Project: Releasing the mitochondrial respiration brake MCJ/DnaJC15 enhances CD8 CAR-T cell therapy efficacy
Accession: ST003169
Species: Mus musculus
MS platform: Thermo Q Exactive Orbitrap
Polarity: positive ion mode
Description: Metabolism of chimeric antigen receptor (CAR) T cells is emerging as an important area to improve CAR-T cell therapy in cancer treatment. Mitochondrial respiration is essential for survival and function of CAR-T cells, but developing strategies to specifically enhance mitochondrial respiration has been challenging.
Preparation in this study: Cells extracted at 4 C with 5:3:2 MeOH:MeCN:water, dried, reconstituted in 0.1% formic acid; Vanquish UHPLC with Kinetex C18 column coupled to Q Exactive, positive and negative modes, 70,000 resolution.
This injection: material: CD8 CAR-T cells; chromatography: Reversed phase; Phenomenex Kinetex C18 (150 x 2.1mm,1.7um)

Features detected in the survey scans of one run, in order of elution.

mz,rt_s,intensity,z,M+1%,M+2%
245.100,107,8.5e4,-,-,-
246.170,107,7.0e4,-,-,-
415.254,108,3.3e5,-,-,-
353.117,108,3.1e5,-,-,-
437.236,108,2.8e5,-,-,-
423.498,108,1.9e5,3,63,-
370.163,108,1.3e5,-,-,-
402.234,108,1.3e5,-,-,-
662.857,108,1.1e5,2,85,-
544.287,108,9.7e4,-,-,-
225.110,108,9.4e4,-,-,-
651.842,108,9.4e4,-,-,-
600.828,108,7.5e4,-,-,-
931.523,108,7.3e4,-,-,-
196.094,108,3.3e5,-,-,-
459.280,108,3.1e5,1,25,-
381.100,108,2.4e5,-,-,-
156.102,108,2.0e5,-,-,-
174.112,108,1.9e5,-,-,-
654.859,108,1.6e5,2,72,-
138.055,108,1.5e5,-,-,-
227.175,108,1.0e5,-,-,-
357.088,108,9.9e4,-,-,-
815.421,108,9.0e4,-,-,-
438.189,108,8.4e4,-,-,-
460.312,108,7.2e4,-,-,-
520.333,108,1.1e6,1,24,-
288.069,108,8.5e5,2,33,-
130.159,108,6.2e5,-,-,-
846.581,108,5.1e5,-,-,-
789.871,108,4.9e5,2,67,-
481.262,108,2.8e5,-,-,-
525.289,108,2.5e5,-,-,-
503.307,108,2.5e5,-,-,-
279.170,108,2.4e5,-,-,-
911.779,108,2.1e5,-,-,-
791.076,108,1.7e5,-,-,-
350.208,108,1.5e5,-,-,-
348.238,108,1.2e5,-,-,-
913.701,108,1.1e5,-,-,-
848.721,108,1.0e5,-,-,-
913.086,108,9.2e4,-,-,-
160.133,108,9.0e4,-,-,-
401.276,108,8.0e4,-,-,-
108.518,108,8.0e4,-,-,-
336.238,108,7.5e4,-,-,-
182.115,108,7.3e4,-,-,-
160.043,108,7.2e4,-,-,-
564.359,109,7.5e5,1,26,-
911.471,109,6.8e5,-,-,-
911.317,109,6.4e5,-,-,-
276.126,109,5.4e5,-,-,-
608.386,109,5.0e5,-,-,-
846.294,109,4.9e5,-,-,-
318.228,109,4.4e5,1,17,-
790.009,109,4.3e5,1,28,-
911.625,109,3.6e5,-,-,-
911.240,109,3.5e5,-,-,-
911.702,109,3.1e5,-,-,-
740.759,109,2.8e5,-,-,-
114.092,109,2.7e5,-,-,-
789.808,109,2.7e5,3,147,-
846.152,109,2.6e5,2,100,-
740.696,109,2.3e5,-,-,-
911.163,109,2.1e5,-,-,-
791.143,109,2.1e5,-,-,-
547.333,109,1.9e5,-,-,-
110.522,109,1.8e5,-,-,-
569.315,109,1.8e5,-,-,-
412.210,109,1.7e5,-,-,-
797.416,109,1.7e5,-,-,-
257.099,109,1.6e5,-,-,-
318.196,109,1.5e5,-,-,-
929.984,109,1.4e5,3,88,-
930.151,109,1.2e5,-,-,-
426.218,109,1.2e5,-,-,-
912.932,109,1.2e5,-,-,-
741.009,109,1.2e5,-,-,-
591.359,109,1.1e5,-,-,-
265.118,109,1.1e5,-,-,-
112.518,109,1.1e5,-,-,-
337.700,109,1.0e5,-,-,-
289.162,109,1.0e5,-,-,-
697.867,109,9.2e4,-,-,-
575.130,109,9.2e4,-,-,-
779.428,109,8.8e4,-,-,-
267.180,109,7.7e4,-,-,-
349.224,109,6.7e4,-,-,-
913.009,109,5.8e4,-,-,-
656.154,109,5.4e4,-,-,-
846.438,109,6.6e5,1,21,-
911.394,109,4.6e5,1,18,-
911.548,109,4.6e5,1,57,-
789.942,109,3.4e5,-,-,-
846.223,109,3.2e5,2,59,-
790.209,109,3.1e5,1,70,-
797.559,109,2.4e5,-,-,-
652.412,109,2.3e5,1,42,-
112.519,109,2.2e5,-,-,-
241.204,109,1.7e5,-,-,-
